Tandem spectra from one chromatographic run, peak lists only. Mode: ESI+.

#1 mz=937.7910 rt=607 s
above 10% of base peak: m/z 937.7887 / 852.7101
below 10%: m/z 59.0643 / 563.5093 / 877.7156 / 877.5902

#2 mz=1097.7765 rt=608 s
above 10% of base peak: m/z 903.7273 / 195.0364 / 902.7208 / 852.7330 / 851.6870 / 1094.1766 / 903.7601 / 1061.7274 / 513.2300 / 1061.6798 / 623.4939 / 184.0742 / 623.5065 / 951.7497

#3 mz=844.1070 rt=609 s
above 10% of base peak: m/z 825.6902 / 825.7034 / 826.7029 / 547.4622 / 825.8094 / 265.2716 / 631.9885 / 630.9745 / 263.2556 / 577.4109 / 578.5148 / 236.2431 / 632.0078
below 10%: m/z 147.1186

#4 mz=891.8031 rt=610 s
above 10% of base peak: m/z 578.5199 / 575.4993 / 580.5355 / 577.5170 / 573.4852 / 601.5136 / 579.5328 / 599.4997 / 874.7530 / 604.5353 / 576.5018 / 264.2665
below 10%: m/z 603.5322 / 265.2706

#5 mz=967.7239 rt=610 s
above 10% of base peak: m/z 578.5186 / 577.5046 / 685.4300 / 577.5234 / 901.7193 / 601.5136 / 950.7672 / 663.4297 / 599.4946 / 847.5504 / 327.2262 / 689.5057 / 599.5170
below 10%: m/z 651.5311

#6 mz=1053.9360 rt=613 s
above 10% of base peak: m/z 184.0730 / 638.5021 / 195.0381 / 651.5311 / 769.6501
below 10%: m/z 797.6758 / 601.5195 / 196.0395 / 773.4606 / 599.4860 / 1050.5632 / 577.5229 / 649.5161 / 993.7446

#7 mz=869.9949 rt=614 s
above 10% of base peak: m/z 855.7377 / 588.6028 / 855.7662 / 599.5051 / 587.5896 / 579.5205 / 837.7246 / 577.5236 / 264.2664 / 525.4684 / 589.5865 / 261.2227 / 586.5779 / 573.4766

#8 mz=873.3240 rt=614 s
above 10% of base peak: m/z 575.5014 / 599.5023 / 577.5168 / 573.4859 / 855.7419 / 601.5178
below 10%: m/z 837.7289 / 261.2219 / 313.2732 / 576.5042 / 600.5068 / 263.2361

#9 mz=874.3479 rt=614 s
above 10% of base peak: m/z 600.5058 / 576.5049 / 575.5020 / 578.5202 / 856.7440 / 599.5027 / 574.4896 / 577.5158 / 573.4844 / 602.5184 / 601.5119 / 838.7372
below 10%: m/z 261.2206 / 313.2732

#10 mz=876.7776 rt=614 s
above 10% of base peak: m/z 876.7806 / 579.5201 / 602.5084 / 577.5076 / 603.5182 / 578.5120 / 576.4988 / 859.7607
below 10%: m/z 601.5072 / 575.4942 / 580.5369 / 581.5305 / 858.7483 / 574.4888

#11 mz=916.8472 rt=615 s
above 10% of base peak: m/z 916.8398 / 601.5155 / 603.5304 / 605.5500 / 599.5005 / 575.5018 / 881.7573 / 612.6080 / 625.5156 / 898.8600
below 10%: m/z 262.2502 / 899.7644 / 339.2887 / 265.2515

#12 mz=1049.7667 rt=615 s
above 10% of base peak: m/z 195.0355 / 1049.7703
below 10%: m/z 116.9682 / 924.7984 / 891.7171 / 891.7509

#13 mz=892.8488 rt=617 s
above 10% of base peak: m/z 577.5168 / 892.8406 / 605.5455 / 612.6057 / 262.2533
below 10%: m/z 603.5314 / 619.5299 / 857.7014 / 889.9175 / 593.5077 / 612.5037 / 610.4805 / 827.6556 / 874.8561

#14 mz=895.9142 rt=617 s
above 10% of base peak: m/z 892.7407 / 577.5150 / 579.5267 / 578.5195 / 580.5297 / 608.5662 / 605.5510 / 597.4780 / 878.7730 / 614.6260 / 612.6147 / 262.2525
below 10%: m/z 623.5031 / 892.7950

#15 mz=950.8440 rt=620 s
above 10% of base peak: m/z 651.5303 / 933.7859 / 601.5177 / 653.5463 / 604.5359 / 605.5386 / 603.5312 / 649.5096 / 629.5396 / 650.5204 / 628.5331 / 575.4995
below 10%: m/z 648.5042 / 677.5489

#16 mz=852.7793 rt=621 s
above 10% of base peak: m/z 852.7803 / 578.5116 / 579.5156 / 577.5093 / 552.4972 / 553.5071 / 551.4970 / 554.5059
below 10%: m/z 580.5320 / 576.5078 / 555.5131 / 550.4913 / 581.5258 / 607.5544

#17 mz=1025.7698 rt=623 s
above 10% of base peak: m/z 1025.7603 / 195.0356 / 880.7336
below 10%: m/z 879.7411 / 168.9859

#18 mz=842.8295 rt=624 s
above 10% of base peak: m/z 842.8298 / 586.5845
below 10%: m/z 264.2672 / 236.2355 / 586.6198 / 784.5840 / 586.5026 / 264.2852 / 765.4852 / 250.2510 / 586.6383 / 560.6049 / 558.5594 / 364.3891

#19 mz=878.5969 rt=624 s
above 10% of base peak: m/z 577.5117 / 601.5134 / 575.4976 / 603.5251 / 578.5111 / 579.5217 / 604.5291 / 580.5277 / 265.2512 / 602.5222 / 576.5012 / 263.2348
below 10%: m/z 857.7476 / 874.7796

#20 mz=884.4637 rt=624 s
above 10% of base peak: m/z 601.5143 / 865.7753 / 527.4744 / 602.5199 / 604.5260 / 880.9785 / 866.7759
below 10%: m/z 603.5380 / 471.4182 / 95.0851 / 135.1152

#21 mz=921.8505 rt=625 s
above 10% of base peak: m/z 601.5135 / 603.5283 / 883.7729 / 599.4996 / 265.2511 / 627.5266 / 339.2874
below 10%: m/z 263.2352 / 577.5225 / 865.7557 / 575.5046 / 602.5569 / 247.2392 / 604.5336

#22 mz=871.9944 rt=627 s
above 10% of base peak: m/z 563.5010 / 589.5162 / 603.5324 / 577.5161 / 601.5160 / 575.5033 / 591.5304 / 853.7715
below 10%: m/z 265.2514 / 565.5140 / 327.2915 / 239.2334 / 549.4753 / 545.4858

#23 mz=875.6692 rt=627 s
above 10% of base peak: m/z 602.5202 / 578.5203 / 576.5045 / 575.5004 / 601.5178 / 577.5164 / 858.7619 / 604.5340
below 10%: m/z 603.5321 / 574.4879 / 263.2367 / 580.5337 / 552.5033 / 840.7477

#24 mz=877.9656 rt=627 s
above 10% of base peak: m/z 578.5142 / 577.5082 / 604.5287 / 603.5217 / 579.5233 / 580.5258 / 576.5026 / 602.5194 / 860.7608 / 575.4984
below 10%: m/z 606.5406 / 605.5427 / 601.5151 / 581.5316

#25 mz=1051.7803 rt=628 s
above 10% of base peak: m/z 1051.7765 / 195.0348
below 10%: m/z 905.7653 / 893.7424 / 116.9688 / 168.9852 / 1016.8526 / 1000.7818 / 893.8062

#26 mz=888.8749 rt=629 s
above 10% of base peak: m/z 589.5168 / 601.5169 / 591.5318 / 603.5320 / 871.7711 / 615.5319 / 575.5017
below 10%: m/z 587.4996 / 263.2365 / 885.9692 / 577.5161

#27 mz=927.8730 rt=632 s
above 10% of base peak: m/z 628.5370 / 910.7889 / 606.5513 / 654.5513 / 578.5202 / 604.5359 / 627.5331 / 577.5154 / 605.5471 / 603.5328 / 626.5206 / 653.5485 / 625.5154 / 339.2880

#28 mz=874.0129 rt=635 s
above 10% of base peak: m/z 855.7242 / 855.7587 / 616.6264 / 617.6188 / 600.5007 / 264.2683 / 575.5025 / 265.2703 / 856.7210 / 573.4798 / 576.5223 / 266.2726 / 603.5352 / 599.5126

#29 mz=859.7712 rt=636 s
above 10% of base peak: m/z 859.7725 / 577.5143 / 603.5308
below 10%: m/z 841.7506 / 579.5312 / 575.4906 / 841.7750 / 265.2527

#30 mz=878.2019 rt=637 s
above 10% of base peak: m/z 578.5208 / 604.5367 / 577.5179 / 603.5333
below 10%: m/z 576.5049 / 580.5355 / 575.5015 / 860.7751 / 579.5316

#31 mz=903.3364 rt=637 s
above 10% of base peak: m/z 603.5330 / 601.5178 / 605.5483
below 10%: m/z 885.7894 / 629.5479

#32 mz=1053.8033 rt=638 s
above 10% of base peak: m/z 195.0361 / 1053.8024
below 10%: m/z 116.9700 / 1002.7914 / 897.0786

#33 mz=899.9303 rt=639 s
above 10% of base peak: m/z 896.7756 / 602.5166 / 600.5035 / 882.7754 / 264.2687 / 896.9400 / 601.5090 / 614.6202 / 578.5112
below 10%: m/z 265.2704 / 266.2775 / 896.8416 / 592.5294 / 603.5315

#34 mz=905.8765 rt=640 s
above 10% of base peak: m/z 606.5435 / 605.5394 / 604.5319 / 603.5250 / 607.5548 / 608.5586 / 602.5216 / 888.7993 / 632.5640 / 576.5029
below 10%: m/z 631.5605 / 575.5010 / 601.5184 / 579.5228

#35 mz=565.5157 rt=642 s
above 10% of base peak: m/z 565.5188 / 371.0541 / 195.0397
below 10%: m/z 329.0068 / 116.9703 / 371.2223 / 184.8520 / 371.0778

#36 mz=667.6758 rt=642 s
above 10% of base peak: m/z 370.3549 / 369.3510
below 10%: m/z 161.1325 / 147.1171

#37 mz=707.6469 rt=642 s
above 10% of base peak: m/z 370.3530 / 369.3504 / 147.1162 / 59.0657 / 161.1310 / 216.1771 / 219.2155 / 175.1517
below 10%: m/z 229.1950 / 215.1806 / 149.1301 / 245.2240 / 162.1362 / 288.2719

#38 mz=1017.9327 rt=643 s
above 10% of base peak: m/z 1017.9280 / 895.7663 / 369.3508
below 10%: m/z 613.5101 / 737.6966 / 959.8021 / 649.5822 / 1014.6558 / 1014.7109 / 591.5688

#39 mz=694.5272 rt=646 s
above 10% of base peak: m/z 579.5327 / 370.3563 / 369.3539 / 371.3560
below 10%: m/z 694.5281 / 175.1592

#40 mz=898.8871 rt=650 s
above 10% of base peak: m/z 898.8920 / 883.7679 / 614.6166 / 264.2688 / 601.5204
below 10%: m/z 599.5040 / 881.7613 / 577.5190 / 603.5569 / 625.5143 / 616.5474 / 616.6383 / 606.5522 / 605.5552

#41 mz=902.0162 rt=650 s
above 10% of base peak: m/z 602.5213 / 601.5132 / 603.5358 / 604.5472 / 604.5308 / 884.7744 / 884.8972 / 628.5645 / 578.5187
below 10%: m/z 866.7474 / 264.2630 / 617.6332 / 601.4844 / 266.2583

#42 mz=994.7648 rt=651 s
above 10% of base peak: m/z 909.7848 / 994.7715 / 631.5677 / 603.5358 / 633.5782 / 629.5498 / 605.5472 / 601.5193 / 936.8012
below 10%: m/z 673.6068 / 577.5166 / 575.4962 / 871.7496 / 695.5909

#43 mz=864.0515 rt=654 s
above 10% of base peak: m/z 590.5580 / 564.5386 / 563.5406 / 589.5524 / 846.7962 / 578.5270 / 577.5157
below 10%: m/z 578.5073 / 604.5349

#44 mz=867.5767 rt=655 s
above 10% of base peak: m/z 579.5334 / 580.5366

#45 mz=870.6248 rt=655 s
above 10% of base peak: m/z 582.5381 / 580.5441 / 581.5527 / 581.5302 / 579.5413 / 870.6235 / 582.5663
below 10%: m/z 809.6373 / 583.5579 / 581.5740 / 580.5155 / 583.5358

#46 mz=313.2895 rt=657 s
above 10% of base peak: m/z 313.2882 / 149.0258 / 91.0577 / 205.0921
below 10%: m/z 135.1150 / 147.1161 / 131.0954 / 69.0879

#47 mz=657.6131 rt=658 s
above 10% of base peak: m/z 657.6154 / 289.2698 / 369.3585
below 10%: m/z 310.0482 / 135.1188 / 309.0467 / 247.2449 / 161.1315 / 622.4139 / 189.1738 / 147.1169

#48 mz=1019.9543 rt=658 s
above 10% of base peak: m/z 1019.9511 / 369.3514
below 10%: m/z 923.8165 / 731.6672 / 651.6083 / 885.7834 / 923.7755 / 737.7081 / 698.6284 / 161.1286 / 147.1187 / 1016.6936 / 257.2264 / 937.8029

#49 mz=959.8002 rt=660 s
above 10% of base peak: m/z 959.7994 / 660.5986 / 604.5381 / 659.5948 / 603.5322
below 10%: m/z 632.5704 / 942.8495 / 686.6130 / 631.5646 / 662.6135 / 576.5065 / 575.5003 / 827.6548 / 657.5848

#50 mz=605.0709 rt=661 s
above 10% of base peak: m/z 217.0173 / 411.0449 / 605.0728
below 10%: m/z 587.0452

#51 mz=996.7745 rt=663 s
above 10% of base peak: m/z 996.7780 / 911.7996 / 947.7982 / 699.6227 / 599.5060 / 979.8674 / 697.6041 / 601.5174 / 938.8215
below 10%: m/z 651.6113 / 673.6065 / 650.6238 / 846.5298 / 947.8344

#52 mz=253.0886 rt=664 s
above 10% of base peak: m/z 195.0362 / 116.9689 / 59.0650
below 10%: m/z 253.0908 / 134.9787 / 88.9385 / 152.9885

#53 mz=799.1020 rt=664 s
above 10% of base peak: m/z 411.0455 / 217.0176 / 605.0751
below 10%: m/z 799.1099 / 587.0584 / 393.0349 / 587.0944

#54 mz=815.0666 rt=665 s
above 10% of base peak: m/z 603.0269 / 621.0381 / 797.0544 / 427.0120 / 815.0644
below 10%: m/z 445.0216 / 324.9027 / 427.0522

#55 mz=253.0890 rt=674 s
above 10% of base peak: m/z 195.0361 / 116.9690 / 59.0646 / 253.0892
below 10%: m/z 134.9788 / 114.9532 / 152.9899

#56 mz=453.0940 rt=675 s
above 10% of base peak: m/z 259.0662 / 453.0924 / 217.0200

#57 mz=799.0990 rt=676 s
above 10% of base peak: m/z 411.0461 / 217.0178 / 605.0706 / 799.1022
below 10%: m/z 587.0549 / 781.0869

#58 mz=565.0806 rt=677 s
above 10% of base peak: m/z 371.0529 / 195.0361 / 329.0079
below 10%: m/z 310.9982 / 565.0813 / 353.0436

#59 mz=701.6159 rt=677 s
above 10% of base peak: m/z 701.6168 / 660.6371
below 10%: m/z 333.2023 / 603.5316 / 333.2272 / 369.3527 / 333.2825

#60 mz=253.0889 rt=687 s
above 10% of base peak: m/z 195.0360 / 116.9685 / 59.0646
below 10%: m/z 253.0888 / 134.9783 / 114.9526 / 152.9884

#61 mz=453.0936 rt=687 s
above 10% of base peak: m/z 259.0651 / 217.0179 / 453.0897

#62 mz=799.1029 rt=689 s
above 10% of base peak: m/z 411.0459 / 217.0177 / 605.0740 / 799.1014
below 10%: m/z 587.0575

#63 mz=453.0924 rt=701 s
above 10% of base peak: m/z 259.0645 / 217.0181 / 453.0925

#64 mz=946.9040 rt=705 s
above 10% of base peak: m/z 647.6338 / 946.9165 / 673.6508 / 929.8893 / 649.6477
below 10%: m/z 603.5308 / 675.6643 / 645.6104

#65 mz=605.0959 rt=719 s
above 10% of base peak: m/z 217.0176 / 411.0453
below 10%: m/z 587.0475

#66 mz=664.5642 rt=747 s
above 10% of base peak: m/z 664.5714 / 629.5336 / 608.3962 / 552.3297 / 496.2678 / 647.5435 / 495.2678 / 440.2084 / 377.2472
below 10%: m/z 551.3221 / 646.5551 / 646.5734 / 124.9704 / 495.2885

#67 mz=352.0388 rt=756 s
above 10% of base peak: m/z 232.9824 / 293.0047 / 146.8725 / 148.8900 / 292.0180
below 10%: m/z 250.9921 / 311.0110

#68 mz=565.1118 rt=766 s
above 10% of base peak: m/z 371.0539 / 195.0357 / 329.0072
below 10%: m/z 310.9966 / 268.9498 / 116.9686

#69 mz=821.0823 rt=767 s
above 10% of base peak: m/z 803.0647 / 433.0253 / 609.0458 / 626.9951 / 393.0350 / 627.0536 / 238.9993
below 10%: m/z 217.0179 / 450.9766 / 540.8856 / 584.9502 / 613.0404 / 531.0318

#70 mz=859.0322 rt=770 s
above 10% of base peak: m/z 665.0026 / 859.0282 / 448.9951

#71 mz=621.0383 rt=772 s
above 10% of base peak: m/z 427.0104 / 621.0380 / 603.0286 / 324.9068 / 232.9827
below 10%: m/z 445.0197 / 146.8723

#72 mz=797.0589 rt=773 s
above 10% of base peak: m/z 603.0278 / 797.0582 / 427.0120
below 10%: m/z 411.0458 / 217.0187

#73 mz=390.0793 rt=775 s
above 10% of base peak: m/z 196.0391 / 195.0358 / 116.9683 / 372.0573 / 117.9718
below 10%: m/z 134.9791 / 152.9889

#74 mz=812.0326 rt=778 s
above 10% of base peak: m/z 618.0043 / 812.0363 / 441.9865
below 10%: m/z 515.8993

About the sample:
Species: Homo sapiens
This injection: method: QTOF positive mode; material: plasma
Title: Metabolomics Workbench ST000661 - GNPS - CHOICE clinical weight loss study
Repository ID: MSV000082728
